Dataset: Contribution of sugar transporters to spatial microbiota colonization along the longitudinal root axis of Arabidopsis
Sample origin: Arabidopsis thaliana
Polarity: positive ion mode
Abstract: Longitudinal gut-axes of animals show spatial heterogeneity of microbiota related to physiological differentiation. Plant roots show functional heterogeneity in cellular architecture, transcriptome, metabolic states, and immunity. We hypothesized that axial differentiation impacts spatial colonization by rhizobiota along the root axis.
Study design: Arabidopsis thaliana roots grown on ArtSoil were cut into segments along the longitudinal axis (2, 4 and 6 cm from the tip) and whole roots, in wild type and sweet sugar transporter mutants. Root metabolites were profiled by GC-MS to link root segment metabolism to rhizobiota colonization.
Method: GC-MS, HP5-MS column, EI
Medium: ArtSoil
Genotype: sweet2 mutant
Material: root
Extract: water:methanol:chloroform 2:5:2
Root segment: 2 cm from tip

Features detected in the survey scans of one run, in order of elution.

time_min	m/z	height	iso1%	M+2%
7.51	89.0	5.9e3	-	-
7.51	189.0	4.6e3	15	-
7.51	145.0	1.1e3	-	-
7.52	191.0	5.6e3	18	-
7.52	250.9	4.2e3	26	-
7.52	192.9	2.7e3	20	-
7.52	205.0	2.3e3	-	-
7.52	285.0	2.2e3	18	-
7.52	353.0	1.7e3	-	-
7.52	177.0	1.5e3	-	-
7.52	86.1	8.1e3	-	-
7.52	279.0	1.3e3	-	-
7.52	221.0	1.2e3	-	-
7.52	139.9	1.1e3	-	-
7.52	176.9	1.0e3	-	-
7.52	187.1	4.1e3	-	-
7.52	188.0	1.3e3	-	-
7.54	267.0	6.3e3	27	22
7.54	355.0	5.9e3	39	25
7.55	97.0	4.5e3	-	-
7.55	68.0	3.4e3	-	-
7.55	83.0	1.5e3	-	-
7.55	109.0	2.9e3	-	-
7.55	82.0	2.6e3	-	-
7.55	81.0	1.7e3	-	-
7.55	95.0	1.4e3	-	-
7.55	180.0	1.0e3	-	-
7.56	98.0	2.3e3	-	-
7.56	99.0	1.8e3	-	-
7.56	124.1	1.7e3	-	-
7.56	137.0	1.5e3	-	-
7.56	66.9	2.5e3	-	-
7.56	195.0	1.8e3	21	26
7.56	163.0	4.1e3	21	29
7.56	211.0	3.0e3	19	-
7.56	256.0	2.6e3	16	-
7.59	166.0	2.3e3	-	-
7.59	168.0	1.6e3	-	-
7.60	151.0	3.5e3	-	-
7.64	110.0	8.4e3	-	-
7.64	267.0	3.3e3	-	-
7.64	356.1	1.3e3	-	-
7.64	241.0	3.4e3	13	-
7.64	187.0	2.5e3	-	-
7.64	357.0	1.0e3	-	-
7.67	355.0	3.0e3	37	-
7.67	204.0	1.4e3	-	-
7.67	267.9	9.8e2	-	-
7.67	104.0	7.8e3	-	-
7.67	100.0	6.0e3	-	-
7.67	101.0	6.0e3	-	-
7.67	171.0	5.3e3	-	-
7.67	99.0	5.1e3	-	-
7.67	116.0	4.3e3	-	-
7.67	61.0	3.9e3	-	-
7.67	172.0	1.9e3	-	-
7.67	173.0	1.5e3	-	-
7.67	190.0	1.4e3	-	-
7.67	188.0	1.3e3	-	-
7.67	157.0	1.2e3	-	-
7.68	105.0	4.2e3	-	-
7.68	162.0	4.1e3	-	-
7.68	88.1	3.3e3	-	-
7.68	189.0	2.0e3	-	-
7.68	176.0	1.4e3	-	-
7.68	162.9	1.3e3	-	-
7.68	176.9	1.1e3	-	-
7.69	253.0	5.6e3	20	13
7.69	227.0	1.3e3	-	-
7.69	225.0	2.0e3	23	-
7.69	237.0	1.6e3	-	-
7.71	139.0	2.1e3	-	-
7.71	216.1	2.3e3	18	-
7.72	188.0	1.5e3	-	-
7.73	112.1	8.4e3	-	-
7.73	83.1	6.3e3	-	-
7.73	141.1	4.6e3	18	-
7.73	97.0	3.7e3	-	-
7.73	140.1	2.6e3	-	-
7.73	67.0	2.3e3	-	-
7.73	82.0	1.9e3	-	-
7.74	128.0	2.4e3	-	-
7.74	111.0	1.6e3	-	-
7.74	68.0	1.4e3	-	-
7.74	213.0	1.1e3	-	-
7.76	159.0	1.2e3	-	-
7.78	176.0	9.9e2	-	-
7.79	145.0	1.4e3	-	-
7.80	85.1	5.6e3	-	-
7.80	66.9	1.9e3	-	-
7.80	228.0	1.2e3	-	-
7.80	151.9	1.4e3	-	-
7.81	181.0	6.5e3	-	-
7.81	82.0	2.3e3	-	-
7.81	68.0	1.2e3	-	-
7.82	169.0	3.4e3	-	-
7.86	85.1	4.8e3	-	-
7.86	84.0	2.2e3	-	-
7.86	216.1	1.3e3	22	-
7.86	141.1	1.3e3	-	-
